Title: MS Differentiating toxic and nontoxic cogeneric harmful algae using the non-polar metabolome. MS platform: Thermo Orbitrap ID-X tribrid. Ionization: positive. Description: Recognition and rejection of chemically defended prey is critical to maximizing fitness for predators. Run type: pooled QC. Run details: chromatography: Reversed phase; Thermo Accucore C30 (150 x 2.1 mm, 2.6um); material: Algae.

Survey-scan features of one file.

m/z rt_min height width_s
618.525 6.67 7.0e5 3
906.776 6.67 6.5e5 4
1092.771 6.67 5.6e5 3
1148.870 6.67 5.5e5 3
904.703 6.68 3.3e6 12
1099.709 6.68 1.6e6 3
1599.084 6.68 1.1e6 3
688.588 6.68 1.1e6 3
925.732 6.68 8.5e5 6
942.739 6.68 8.5e5 9
818.630 6.68 6.9e5 3
1503.369 6.68 6.9e5 3
974.781 6.68 6.7e5 4
859.664 6.68 5.5e5 3
1120.769 6.69 1.5e6 4
598.577 6.69 1.5e6 3
990.755 6.69 1.3e6 4
479.392 6.69 1.0e6 11
1470.434 6.69 8.9e5 2
928.703 6.69 7.8e5 8
493.408 6.69 5.7e5 12
1204.314 6.69 4.6e6 6
934.692 6.69 2.9e6 3
910.692 6.69 2.2e6 3
976.739 6.69 2.2e6 3
948.729 6.69 1.8e6 8
887.616 6.69 1.6e6 3
911.616 6.69 1.6e6 3
933.270 6.69 1.5e6 2
1513.481 6.69 1.1e6 3
1469.413 6.69 9.9e5 2
806.687 6.69 8.5e5 4
935.292 6.69 7.3e5 2
1512.480 6.69 7.2e5 2
873.701 6.69 7.2e5 7
994.722 6.69 6.9e5 4
740.640 6.69 6.6e5 4
766.656 6.69 6.4e5 4
934.291 6.69 5.9e5 2
933.671 6.69 5.6e5 2
894.661 6.70 2.0e6 4
806.630 6.71 2.2e6 3
954.718 6.71 9.2e5 8
1333.917 6.71 6.2e5 7
1502.984 6.71 5.4e5 2
782.645 6.72 1.3e6 5
742.599 6.72 7.3e5 4
1272.838 6.72 5.4e5 3
680.703 6.73 2.7e6 3
1824.450 6.73 9.4e5 2
1026.776 6.73 8.0e5 4
173.448 6.73 6.2e5 4
1144.347 6.73 5.4e5 3
593.598 6.74 4.7e6 3
950.802 6.74 3.6e6 4
1118.787 6.74 3.4e6 3
694.719 6.74 2.4e6 4
1761.404 6.74 1.3e6 2
1787.419 6.74 1.2e6 3
1289.865 6.74 1.1e6 3
856.645 6.74 1.1e6 4
664.588 6.74 9.5e5 3
1138.834 6.74 8.7e5 3
1047.819 6.74 8.2e5 4
1122.785 6.74 8.1e5 3
1145.348 6.74 7.6e5 3
969.759 6.74 6.4e5 8
1296.359 6.74 6.1e5 3
962.802 6.75 4.4e6 4
976.818 6.75 3.1e6 4
812.698 6.75 2.5e6 4
872.698 6.75 1.2e6 7
876.672 6.75 8.5e5 4
920.755 6.75 7.1e5 3
1020.738 6.75 6.2e5 3
910.693 6.76 3.5e6 2
1778.358 6.76 7.6e5 4
1150.886 6.76 6.7e5 2
1022.753 6.76 6.6e5 4
802.656 6.76 6.0e5 7
887.616 6.77 2.8e6 3
870.661 6.77 2.2e6 4
1382.929 6.77 1.6e6 3
804.672 6.77 8.9e5 7
1004.791 6.77 6.0e5 4
880.703 6.78 2.5e6 7
906.740 6.78 1.3e6 4
924.729 6.78 1.3e6 7
880.724 6.78 1.1e6 4
834.652 6.78 8.0e5 5
978.755 6.79 2.7e6 3
900.729 6.79 2.7e6 4
974.744 6.79 2.5e6 8
1586.499 6.79 2.2e6 3
906.718 6.79 2.0e6 2
992.770 6.79 1.7e6 3
1797.303 6.79 1.4e6 2
911.683 6.79 1.4e6 3
854.687 6.79 1.0e6 5
1547.428 6.79 9.8e5 3
